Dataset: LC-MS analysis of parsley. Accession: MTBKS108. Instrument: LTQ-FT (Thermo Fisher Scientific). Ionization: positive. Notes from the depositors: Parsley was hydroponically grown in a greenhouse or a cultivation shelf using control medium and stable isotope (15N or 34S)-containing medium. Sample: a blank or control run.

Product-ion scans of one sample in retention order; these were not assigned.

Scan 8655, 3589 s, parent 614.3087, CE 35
(602.5513, 1.00), (593.1844, 0.91), (595.8622, 0.70), (553.6215, 0.52), (571.0025, 0.51), (597.0406, 0.51), (601.5597, 0.36), (604.5980, 0.34), (581.1967, 0.33), (479.0432, 0.30), (573.0166, 0.28), (252.9749, 0.22), (526.7519, 0.20), (338.8443, 0.19)

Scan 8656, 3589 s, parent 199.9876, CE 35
(158.8607, 1.00), (182.1196, 0.02)

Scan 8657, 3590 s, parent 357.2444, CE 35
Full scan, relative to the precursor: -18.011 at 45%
(339.3688, 1.00), (321.2760, 0.17), (315.8984, 0.10), (348.0388, 0.04), (328.6563, 0.03), (245.2608, 0.03), (311.1246, 0.02), (107.1154, 0.02), (340.2972, 0.02), (332.9702, 0.02)

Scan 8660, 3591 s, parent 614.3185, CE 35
(531.7989, 1.00), (596.4852, 0.99), (548.9026, 0.83), (600.0818, 0.60), (604.6464, 0.59), (567.7486, 0.54), (593.2372, 0.49), (572.9294, 0.40), (563.0632, 0.40), (595.3500, 0.36), (564.9292, 0.33), (597.2417, 0.33), (568.5031, 0.26), (389.2728, 0.24)

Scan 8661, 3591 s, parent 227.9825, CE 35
(186.9536, 1.00), (210.0982, 0.03), (109.0162, 0.02), (200.1325, 0.02)

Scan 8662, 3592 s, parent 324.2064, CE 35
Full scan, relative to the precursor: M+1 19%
(269.2014, 1.00), (268.1754, 0.55), (307.3177, 0.09), (213.2066, 0.03), (212.1015, 0.03), (306.7161, 0.03)

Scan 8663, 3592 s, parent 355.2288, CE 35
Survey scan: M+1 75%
(337.2048, 1.00), (313.9315, 0.38), (336.3066, 0.22), (319.1830, 0.07), (267.0352, 0.05), (310.3552, 0.03), (243.3007, 0.03), (261.2309, 0.02), (297.0719, 0.02)

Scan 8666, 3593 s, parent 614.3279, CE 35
(595.5541, 1.00), (606.2905, 0.23), (427.5262, 0.22), (573.0856, 0.21), (568.1351, 0.16), (577.9922, 0.16), (538.6788, 0.15), (342.8207, 0.14), (227.9014, 0.14), (581.4622, 0.12), (470.1302, 0.10), (564.0340, 0.09), (596.6564, 0.08), (597.4370, 0.08)

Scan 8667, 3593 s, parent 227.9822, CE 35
(186.9406, 1.00), (210.2144, 0.04), (182.0313, 0.02)

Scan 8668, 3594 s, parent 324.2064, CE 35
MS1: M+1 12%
(269.1672, 1.00), (268.1507, 0.66), (307.2021, 0.11), (212.9301, 0.04), (247.2614, 0.02)

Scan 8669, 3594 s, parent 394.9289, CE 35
(377.3161, 1.00), (337.3881, 0.13), (292.3486, 0.08), (349.0756, 0.07), (351.3741, 0.06), (167.0410, 0.05), (367.3479, 0.04), (246.1970, 0.04), (353.8120, 0.04), (319.3593, 0.04), (146.9518, 0.04), (142.1102, 0.03), (265.2457, 0.03), (378.2722, 0.03)

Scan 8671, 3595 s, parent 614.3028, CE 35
(596.7718, 1.00), (324.8863, 0.53), (568.3423, 0.51), (595.5916, 0.48), (573.0558, 0.33), (586.3560, 0.32), (498.2321, 0.25), (558.3216, 0.23), (602.1895, 0.22), (570.1901, 0.21), (486.0840, 0.18), (453.5131, 0.16), (518.0021, 0.13), (340.1213, 0.13)

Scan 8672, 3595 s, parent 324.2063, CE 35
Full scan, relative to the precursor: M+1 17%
(269.2546, 1.00), (268.1697, 0.79), (307.1467, 0.09), (212.1106, 0.05)

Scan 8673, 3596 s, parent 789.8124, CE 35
(771.6406, 1.00), (772.4196, 0.70), (743.3138, 0.52), (601.2008, 0.40), (768.0032, 0.35), (756.5745, 0.14), (664.2203, 0.13), (609.2886, 0.13)

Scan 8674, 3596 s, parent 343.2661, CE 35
(325.3869, 1.00), (307.3551, 0.04), (301.9606, 0.02), (172.9554, 0.02)

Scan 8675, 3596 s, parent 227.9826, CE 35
(186.9338, 1.00), (210.0949, 0.11), (165.8802, 0.03), (207.8059, 0.02), (219.0299, 0.02)

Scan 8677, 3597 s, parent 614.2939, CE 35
(596.3704, 1.00), (593.6830, 0.43), (605.9659, 0.41), (597.3574, 0.40), (567.7186, 0.33), (487.9304, 0.21), (492.1893, 0.19), (578.3765, 0.19), (586.9942, 0.15), (357.2834, 0.13), (540.2989, 0.12), (595.3931, 0.11), (481.5317, 0.10), (571.1111, 0.10)

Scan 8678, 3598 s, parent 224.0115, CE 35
(183.0063, 1.00), (207.0625, 0.30), (208.1346, 0.15), (200.8812, 0.12), (205.1511, 0.09), (206.1501, 0.04), (152.9807, 0.03), (209.9580, 0.03), (209.0373, 0.03), (152.0711, 0.03), (195.2217, 0.02)

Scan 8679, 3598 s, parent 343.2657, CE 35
(314.3723, 1.00), (307.2923, 0.31), (301.9961, 0.27), (333.8005, 0.12), (193.1391, 0.10), (123.1420, 0.10), (223.1833, 0.09), (269.1540, 0.08), (251.1565, 0.08), (173.1050, 0.07), (331.2518, 0.07), (165.1296, 0.07), (287.0037, 0.06), (247.2136, 0.06)

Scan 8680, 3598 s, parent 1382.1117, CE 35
(1345.4717, 1.00)

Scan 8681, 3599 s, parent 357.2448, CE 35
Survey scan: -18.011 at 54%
(339.2651, 1.00), (315.9780, 0.07), (321.3797, 0.06), (311.2326, 0.03), (245.1600, 0.03), (241.1278, 0.02), (263.3059, 0.02), (197.2123, 0.02), (297.1651, 0.02)

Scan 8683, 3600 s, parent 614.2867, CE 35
(595.8935, 1.00), (596.8288, 0.34), (572.8559, 0.26), (595.1115, 0.26), (591.4738, 0.16), (546.7420, 0.16), (345.2007, 0.16), (578.0602, 0.14), (399.0109, 0.14), (561.1385, 0.13), (594.1599, 0.13), (531.1122, 0.12), (251.0942, 0.12), (535.5444, 0.10)

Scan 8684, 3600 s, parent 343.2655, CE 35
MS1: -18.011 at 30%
(325.2869, 1.00), (307.2210, 0.05), (297.1806, 0.02)

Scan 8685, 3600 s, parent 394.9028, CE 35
(377.3447, 1.00), (376.3946, 0.38), (358.9007, 0.08), (335.2992, 0.07), (336.3115, 0.05), (218.2457, 0.04), (354.0321, 0.03), (150.0432, 0.03), (371.2881, 0.03), (307.9792, 0.03), (295.3441, 0.03), (146.9501, 0.03), (245.2384, 0.03), (328.0987, 0.03)

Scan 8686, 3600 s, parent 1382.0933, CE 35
(1372.9492, 1.00), (1340.3759, 0.13), (1310.4532, 0.11)

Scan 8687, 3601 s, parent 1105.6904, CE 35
(1018.3398, 1.00), (1059.0940, 0.66), (1087.1812, 0.61), (903.2036, 0.60), (1013.5125, 0.60), (932.5514, 0.39), (1088.3226, 0.15), (563.3140, 0.14), (954.0145, 0.12), (1009.6301, 0.11)

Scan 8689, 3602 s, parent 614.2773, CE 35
(594.8372, 1.00), (596.3517, 0.80), (591.2695, 0.56), (595.6309, 0.49), (567.8994, 0.36), (605.9367, 0.35), (501.9623, 0.31), (578.4986, 0.26), (571.5885, 0.26), (570.8788, 0.18), (573.3019, 0.17), (586.7277, 0.16), (553.1320, 0.14), (396.7628, 0.14)

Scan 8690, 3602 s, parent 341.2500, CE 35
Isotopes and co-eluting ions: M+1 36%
(323.2377, 1.00), (247.2618, 0.04), (135.0854, 0.04), (120.9828, 0.04), (305.2032, 0.03), (175.1030, 0.03), (146.8669, 0.03), (299.2083, 0.03), (148.9796, 0.02), (245.1280, 0.02), (122.9612, 0.02), (283.1763, 0.02), (300.0127, 0.02), (173.1081, 0.02)

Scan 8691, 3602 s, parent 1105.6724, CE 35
(1084.2346, 1.00), (1065.8235, 0.55), (1063.7145, 0.42), (1069.7462, 0.18), (974.0220, 0.18), (1071.4736, 0.18)

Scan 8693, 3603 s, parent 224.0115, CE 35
(182.9524, 1.00), (207.2011, 0.19), (208.0425, 0.15), (153.1225, 0.07), (200.9403, 0.07), (208.9885, 0.04), (209.9742, 0.04), (167.0224, 0.02), (205.2283, 0.02)

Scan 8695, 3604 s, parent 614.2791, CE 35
(595.9136, 1.00), (568.0473, 0.56), (596.6100, 0.39), (570.7557, 0.38), (612.3325, 0.37), (572.8477, 0.28), (549.9540, 0.28), (571.7458, 0.26), (425.3802, 0.23), (554.9862, 0.23), (602.4106, 0.22), (589.3768, 0.22), (426.9906, 0.21), (490.8763, 0.20)

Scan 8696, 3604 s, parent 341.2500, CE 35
(323.2404, 1.00), (305.1780, 0.05), (149.1076, 0.03), (135.0654, 0.02), (109.0386, 0.02)

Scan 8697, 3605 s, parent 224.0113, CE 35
(182.9073, 1.00), (207.0676, 0.27), (208.0945, 0.17), (200.7661, 0.10), (206.2363, 0.08), (205.0593, 0.06), (152.0378, 0.05), (181.0959, 0.05), (153.1153, 0.04), (209.1680, 0.03), (178.1859, 0.02), (165.0566, 0.02), (180.0603, 0.02)

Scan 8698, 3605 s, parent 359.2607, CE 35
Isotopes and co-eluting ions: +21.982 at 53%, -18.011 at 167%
(341.3045, 1.00), (323.2692, 0.14), (313.2907, 0.07), (251.0859, 0.03), (318.2160, 0.03), (240.9855, 0.03), (245.1121, 0.03), (322.2249, 0.03), (281.1586, 0.02), (331.1517, 0.02)

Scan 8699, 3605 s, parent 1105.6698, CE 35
(1090.4517, 1.00), (1069.6715, 0.40)

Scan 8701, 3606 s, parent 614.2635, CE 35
(596.2930, 1.00), (567.7472, 0.61), (539.5020, 0.49), (595.3979, 0.45), (541.7022, 0.42), (576.0499, 0.31), (408.4745, 0.26), (283.1659, 0.26), (502.4114, 0.25), (556.8517, 0.23), (452.6550, 0.21), (604.5556, 0.21), (549.6763, 0.21), (597.0661, 0.20)

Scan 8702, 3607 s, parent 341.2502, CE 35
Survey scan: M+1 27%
(323.2216, 1.00), (247.3063, 0.05), (149.1071, 0.03), (135.0687, 0.03), (305.3652, 0.03), (312.3522, 0.02), (299.2523, 0.02)

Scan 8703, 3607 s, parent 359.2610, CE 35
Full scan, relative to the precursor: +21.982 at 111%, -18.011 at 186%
(341.2758, 1.00), (323.2065, 0.16), (276.0915, 0.05), (312.3206, 0.04), (315.2684, 0.04), (292.3447, 0.04), (275.0333, 0.03), (251.2660, 0.02), (313.2541, 0.02), (247.2866, 0.02), (329.3764, 0.02), (327.2099, 0.02), (318.2489, 0.02), (227.0948, 0.02)

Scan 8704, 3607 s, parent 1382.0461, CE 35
(1041.1880, 1.00)

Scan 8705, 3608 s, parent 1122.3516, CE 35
(990.1418, 1.00), (991.2727, 0.37), (890.0635, 0.22), (878.3733, 0.22), (1090.9658, 0.18), (778.0723, 0.16), (879.4659, 0.14), (891.2897, 0.10), (779.1580, 0.08), (970.2734, 0.05), (657.5172, 0.05), (586.9241, 0.04), (786.1552, 0.04), (667.1545, 0.04)

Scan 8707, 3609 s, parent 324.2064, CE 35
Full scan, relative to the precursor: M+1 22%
(268.1554, 1.00), (212.0757, 0.03)

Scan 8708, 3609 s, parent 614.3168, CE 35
(595.9796, 1.00), (577.9739, 0.62), (570.0693, 0.55), (568.1660, 0.45), (597.2429, 0.38), (370.8359, 0.35), (509.7245, 0.34), (575.8402, 0.29), (458.2610, 0.27), (539.4919, 0.26), (592.0973, 0.24), (543.0975, 0.19), (357.4222, 0.18), (572.6165, 0.15)

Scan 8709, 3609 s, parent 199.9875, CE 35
(158.9250, 1.00), (84.0721, 0.02)

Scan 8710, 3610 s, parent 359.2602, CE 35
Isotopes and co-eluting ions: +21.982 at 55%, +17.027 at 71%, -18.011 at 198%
(341.2393, 1.00), (323.2488, 0.23), (318.0817, 0.07), (317.3716, 0.05), (313.2482, 0.05), (315.2527, 0.05), (314.3004, 0.04), (336.2900, 0.04), (134.9290, 0.03), (342.3599, 0.03), (202.0231, 0.03), (251.2484, 0.03), (349.8461, 0.02), (298.7866, 0.02)

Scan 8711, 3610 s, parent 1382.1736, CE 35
(1313.4602, 1.00), (1284.0085, 0.30), (1264.9600, 0.28)

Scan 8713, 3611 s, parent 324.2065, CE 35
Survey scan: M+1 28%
(268.1816, 1.00), (212.0701, 0.03)

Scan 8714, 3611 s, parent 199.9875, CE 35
(158.8465, 1.00), (181.9680, 0.03)

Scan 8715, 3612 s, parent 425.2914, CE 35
(407.3598, 1.00), (406.6672, 0.59), (384.1688, 0.32), (265.0742, 0.25), (416.2168, 0.24), (403.7650, 0.24), (351.3934, 0.20), (366.4159, 0.17), (293.3625, 0.14), (413.3368, 0.14), (211.2233, 0.13), (397.8888, 0.13), (321.1796, 0.12), (395.3083, 0.12)

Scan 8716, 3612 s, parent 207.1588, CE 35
(151.0526, 1.00), (133.0317, 0.54), (145.1052, 0.38), (89.0459, 0.25), (166.0259, 0.15), (189.0523, 0.11), (107.1440, 0.06), (179.0219, 0.05), (123.0758, 0.03), (190.9380, 0.03), (147.0908, 0.03), (101.1369, 0.03), (95.0712, 0.02)

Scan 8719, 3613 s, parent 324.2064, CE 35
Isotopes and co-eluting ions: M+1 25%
(268.1615, 1.00), (212.0594, 0.02)

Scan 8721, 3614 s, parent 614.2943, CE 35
(596.2452, 1.00), (597.1219, 0.62), (480.5397, 0.35), (567.9440, 0.27), (612.6783, 0.22), (223.2825, 0.21), (463.1577, 0.21), (585.8489, 0.20), (600.0375, 0.16), (594.0680, 0.16), (485.2700, 0.15), (448.0460, 0.15), (534.6785, 0.13), (557.0313, 0.13)

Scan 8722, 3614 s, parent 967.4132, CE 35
(948.6494, 1.00), (905.2031, 0.30), (907.3051, 0.27), (939.6738, 0.22), (714.4048, 0.22), (874.5256, 0.15), (878.9303, 0.14), (929.4564, 0.11), (699.1034, 0.09), (931.2736, 0.09), (891.9609, 0.06), (883.2382, 0.05), (923.6799, 0.03)

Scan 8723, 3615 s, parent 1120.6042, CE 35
(1098.9641, 1.00), (890.1498, 0.96), (1084.8027, 0.43), (1061.1587, 0.30), (1075.7146, 0.19), (789.9622, 0.10)

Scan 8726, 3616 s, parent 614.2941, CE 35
(550.7557, 1.00), (596.9514, 0.75), (595.6867, 0.74), (588.7957, 0.47), (541.7502, 0.45), (583.9250, 0.42), (573.1109, 0.42), (590.9511, 0.39), (510.0899, 0.21), (497.3288, 0.19), (578.7687, 0.19), (419.3786, 0.19), (574.5969, 0.19), (451.3884, 0.18)

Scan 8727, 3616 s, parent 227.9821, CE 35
(186.9365, 1.00), (210.1181, 0.03), (199.9543, 0.02)

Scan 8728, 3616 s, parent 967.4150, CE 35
(939.8455, 1.00), (949.2256, 0.86), (833.7645, 0.54), (852.9905, 0.54), (918.4881, 0.41), (947.3291, 0.39), (938.6846, 0.24), (852.1240, 0.23), (887.0046, 0.22), (784.8394, 0.19), (928.5596, 0.19), (932.6286, 0.13)

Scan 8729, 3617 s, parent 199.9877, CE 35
(158.8386, 1.00)

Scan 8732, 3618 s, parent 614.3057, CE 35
(596.0265, 1.00), (570.0628, 0.87), (568.2853, 0.80), (511.9877, 0.68), (587.2462, 0.52), (573.5444, 0.47), (560.1710, 0.46), (225.1951, 0.42), (605.2863, 0.37), (608.5007, 0.36), (596.7833, 0.32), (252.0064, 0.31), (577.8101, 0.31), (579.3690, 0.28)

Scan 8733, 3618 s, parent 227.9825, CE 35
(186.8852, 1.00), (210.0776, 0.09), (109.0988, 0.03), (209.1137, 0.02), (210.8714, 0.02)

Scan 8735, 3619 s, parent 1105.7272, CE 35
(1069.3717, 1.00), (1087.5330, 0.60), (964.7894, 0.38), (914.9303, 0.33), (1003.8700, 0.17)

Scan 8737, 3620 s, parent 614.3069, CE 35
(596.1315, 1.00), (567.8882, 0.33), (605.3562, 0.31), (568.8754, 0.29), (597.0739, 0.28), (565.8071, 0.24), (582.4774, 0.21), (558.8211, 0.20), (471.4839, 0.17), (413.8129, 0.16), (571.1045, 0.15), (516.7990, 0.15), (604.5801, 0.13), (474.2663, 0.12)

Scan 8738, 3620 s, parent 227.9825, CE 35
(186.9503, 1.00), (208.9029, 0.06), (210.0713, 0.04)

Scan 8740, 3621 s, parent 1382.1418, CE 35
(1364.4413, 1.00), (1363.8250, 0.48), (1353.3995, 0.44)

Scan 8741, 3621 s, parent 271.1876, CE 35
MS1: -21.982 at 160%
(253.1079, 1.00), (229.9191, 0.10), (147.0666, 0.08), (229.1770, 0.06), (250.0340, 0.05), (232.2248, 0.04), (187.2352, 0.03), (95.0653, 0.03), (157.1077, 0.03), (227.9892, 0.03), (137.1604, 0.03), (248.1245, 0.03), (225.1996, 0.02), (239.1251, 0.02)

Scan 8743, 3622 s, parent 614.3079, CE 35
(596.1194, 1.00), (590.8292, 0.41), (595.0947, 0.39), (605.8736, 0.38), (567.9983, 0.37), (602.9167, 0.28), (509.5821, 0.25), (407.3964, 0.16), (536.6577, 0.13), (366.7614, 0.11), (596.9131, 0.11), (533.4470, 0.09), (399.4895, 0.09), (569.2867, 0.08)

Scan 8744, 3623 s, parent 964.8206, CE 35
(946.2629, 1.00), (900.0151, 0.91), (877.7200, 0.55), (955.6591, 0.52), (885.2809, 0.38), (920.6811, 0.38), (948.5469, 0.32), (838.0190, 0.23), (908.8015, 0.19), (907.8424, 0.19), (949.8227, 0.17), (919.2560, 0.16), (902.6739, 0.12), (911.2400, 0.10)

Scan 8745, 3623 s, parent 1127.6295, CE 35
(1109.4293, 1.00), (1097.9352, 0.40), (1124.8088, 0.29), (1089.8373, 0.19), (1123.2009, 0.08)

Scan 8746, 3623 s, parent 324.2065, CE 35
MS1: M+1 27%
(269.1645, 1.00), (268.1675, 0.58), (307.3243, 0.09)

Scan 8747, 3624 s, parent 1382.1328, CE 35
(1367.3845, 1.00)

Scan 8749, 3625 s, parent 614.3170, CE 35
(567.8766, 1.00), (493.9326, 0.89), (572.8071, 0.71), (591.8846, 0.65), (565.4155, 0.54), (595.9660, 0.50), (605.5596, 0.49), (538.6714, 0.43), (452.1852, 0.42), (596.6416, 0.39), (604.6473, 0.37), (586.3030, 0.33), (579.0665, 0.32), (587.2958, 0.31)

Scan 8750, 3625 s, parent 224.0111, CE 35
(182.9294, 1.00), (207.1372, 0.18), (208.0426, 0.17), (200.8808, 0.08), (205.1657, 0.05), (153.0201, 0.05), (205.9944, 0.04), (209.1664, 0.03), (165.0672, 0.03), (187.1705, 0.02)

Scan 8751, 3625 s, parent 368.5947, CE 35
(351.2442, 1.00), (350.3984, 0.81), (327.2800, 0.39), (233.2185, 0.11), (332.2066, 0.11), (310.2411, 0.11), (311.0810, 0.10), (281.0736, 0.10), (322.3377, 0.07), (251.0341, 0.07), (326.2018, 0.07), (328.1149, 0.07), (333.3533, 0.07), (347.9918, 0.07)

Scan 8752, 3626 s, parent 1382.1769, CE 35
(1307.0800, 1.00), (1371.3345, 0.66)

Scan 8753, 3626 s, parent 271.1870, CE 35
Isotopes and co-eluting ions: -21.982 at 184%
(253.1159, 1.00), (147.1116, 0.12), (230.1319, 0.09), (229.2000, 0.08), (164.9073, 0.06), (157.1033, 0.06), (176.8520, 0.06), (171.1020, 0.06), (239.2608, 0.05), (211.0304, 0.05), (247.1841, 0.05), (235.2535, 0.04), (135.0625, 0.04), (131.0295, 0.04)

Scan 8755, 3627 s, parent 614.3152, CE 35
(595.6290, 1.00), (597.2307, 0.81), (596.5600, 0.64), (399.4320, 0.46), (598.4891, 0.39), (567.5465, 0.38), (553.4159, 0.36), (600.1738, 0.32), (568.8527, 0.31), (564.6281, 0.28), (497.2790, 0.27), (608.3005, 0.25), (611.9529, 0.23), (583.6324, 0.21)

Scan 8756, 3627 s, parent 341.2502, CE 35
(323.2078, 1.00), (305.3074, 0.04), (247.2093, 0.04), (135.0049, 0.03), (148.9509, 0.03), (146.9967, 0.03), (300.0296, 0.03), (163.1947, 0.03)

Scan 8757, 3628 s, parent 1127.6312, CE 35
(1118.3004, 1.00), (1111.0686, 0.56), (1087.5507, 0.56), (1107.9692, 0.55), (917.2919, 0.37), (979.6372, 0.12)

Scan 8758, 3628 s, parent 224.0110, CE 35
(182.9600, 1.00), (207.0864, 0.21), (208.0248, 0.16), (200.8345, 0.07), (205.0086, 0.06), (153.0111, 0.05), (208.9240, 0.03), (195.0252, 0.03), (181.0681, 0.02), (165.0393, 0.02)

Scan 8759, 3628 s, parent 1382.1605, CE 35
(768.2974, 1.00), (1365.6348, 0.53), (1278.6158, 0.32), (1165.7939, 0.21)

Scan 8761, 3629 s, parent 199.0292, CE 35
(157.9054, 1.00), (83.0559, 0.33), (96.9844, 0.32), (106.9669, 0.22), (80.9612, 0.21), (121.0986, 0.21), (95.0011, 0.19), (111.0039, 0.19), (68.9431, 0.18), (93.0479, 0.17), (99.9967, 0.17), (128.0841, 0.15), (114.0567, 0.11), (125.0469, 0.09)

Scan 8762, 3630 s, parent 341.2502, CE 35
(323.2450, 1.00), (135.1609, 0.03), (305.3210, 0.03), (121.0997, 0.03), (109.0789, 0.03), (299.3712, 0.03), (231.2424, 0.02), (295.0831, 0.02), (149.1041, 0.02), (312.2555, 0.02)

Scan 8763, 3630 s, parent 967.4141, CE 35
(948.9844, 1.00), (949.7631, 0.25), (928.8475, 0.13), (576.1179, 0.08), (747.8729, 0.08), (753.5084, 0.08), (924.7490, 0.08), (921.4250, 0.08), (943.6353, 0.07), (951.8848, 0.06), (931.6038, 0.03)

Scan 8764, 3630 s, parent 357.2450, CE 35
(339.1774, 1.00), (321.3975, 0.08), (316.0362, 0.06)

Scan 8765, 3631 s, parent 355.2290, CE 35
(337.3275, 1.00), (313.7860, 0.31), (336.2704, 0.23), (331.9884, 0.05), (327.3766, 0.05), (267.0016, 0.05), (243.2315, 0.04), (319.2757, 0.03), (309.1629, 0.03), (338.2841, 0.02), (331.0946, 0.02)

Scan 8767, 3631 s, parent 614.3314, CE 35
(596.3372, 1.00), (568.1149, 0.61), (595.4658, 0.53), (570.8714, 0.46), (594.5744, 0.46), (591.7351, 0.37), (600.6102, 0.36), (553.3638, 0.31), (358.1335, 0.29), (540.5778, 0.27), (495.1369, 0.24), (584.3702, 0.23), (589.6710, 0.20), (554.8281, 0.18)

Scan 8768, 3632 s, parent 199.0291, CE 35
(158.0064, 1.00), (82.9401, 0.34), (97.0706, 0.30), (68.9605, 0.19), (81.0251, 0.17), (94.9303, 0.17), (121.0397, 0.17), (93.0023, 0.16), (107.0325, 0.15), (111.0898, 0.13), (99.9328, 0.13), (114.0570, 0.09), (71.9979, 0.08), (78.9922, 0.08)

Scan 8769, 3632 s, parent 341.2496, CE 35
(323.2396, 1.00), (247.1801, 0.05), (135.0105, 0.04), (295.0824, 0.03), (299.9864, 0.03), (203.1865, 0.03), (243.1063, 0.02), (121.0559, 0.02), (231.1335, 0.02), (175.0503, 0.02), (161.0451, 0.02), (146.9937, 0.02)

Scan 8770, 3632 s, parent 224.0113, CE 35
(182.9626, 1.00), (207.0397, 0.28), (208.1157, 0.21), (200.8240, 0.09), (153.0921, 0.07), (206.0286, 0.04), (152.1982, 0.03), (209.9425, 0.03), (209.0505, 0.03), (205.0790, 0.03), (195.1708, 0.03), (179.9204, 0.02)

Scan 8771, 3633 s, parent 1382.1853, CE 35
(1335.5898, 1.00), (1363.9889, 0.80)

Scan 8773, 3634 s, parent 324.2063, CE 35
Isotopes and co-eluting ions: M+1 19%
(268.1748, 1.00), (212.0391, 0.03)

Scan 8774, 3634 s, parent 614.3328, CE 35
(596.4526, 1.00), (614.3309, 0.39), (549.9894, 0.30), (210.0658, 0.27), (527.8007, 0.26), (568.3274, 0.22), (379.3358, 0.18), (271.1788, 0.18), (586.2657, 0.17), (380.0549, 0.17), (539.7000, 0.16), (288.9767, 0.16), (594.0878, 0.15), (464.4048, 0.14)
